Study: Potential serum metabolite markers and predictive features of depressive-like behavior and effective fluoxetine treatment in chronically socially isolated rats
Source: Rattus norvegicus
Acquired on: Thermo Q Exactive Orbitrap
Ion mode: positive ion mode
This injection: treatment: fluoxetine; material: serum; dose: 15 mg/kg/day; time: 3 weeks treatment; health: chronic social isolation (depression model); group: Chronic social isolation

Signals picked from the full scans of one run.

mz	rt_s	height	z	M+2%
283.139	728	4.2e5	-	-
218.001	728	3.6e5	-	-
285.988	728	3.0e5	-	-
239.013	728	1.9e5	-	-
318.064	728	1.6e5	-	-
172.067	728	8.5e4	-	-
208.060	728	7.7e4	-	-
180.065	728	3.4e4	-	-
238.115	728	3.1e4	-	-
204.123	728	3.1e4	-	-
165.046	728	2.3e4	-	-
87.055	731	9.3e5	-	-
144.982	731	8.7e5	-	-
114.066	731	8.3e5	-	-
277.038	731	7.9e5	-	-
132.077	731	7.0e5	-	-
203.102	731	6.1e5	-	-
116.034	731	6.0e5	-	-
146.081	731	5.1e5	-	-
110.020	731	3.6e5	-	-
154.021	731	3.5e5	-	-
74.024	731	2.7e5	-	-
157.061	731	1.2e5	-	-
189.087	731	1.1e5	-	-
546.352	731	1.1e5	-	-
209.946	731	1.0e5	-	-
544.339	731	1.0e5	-	-
138.055	731	1.0e5	-	-
520.339	731	1.0e5	-	-
238.111	731	8.3e4	-	-
136.048	731	7.3e4	-	-
154.058	731	7.2e4	-	-
223.106	731	6.9e4	-	-
215.125	731	4.7e4	-	-
282.118	731	4.3e4	-	-
173.092	735	1.4e6	-	-
150.076	735	8.5e5	-	-
127.086	735	5.7e5	-	-
130.159	735	5.6e5	-	-
165.088	735	3.5e5	-	-
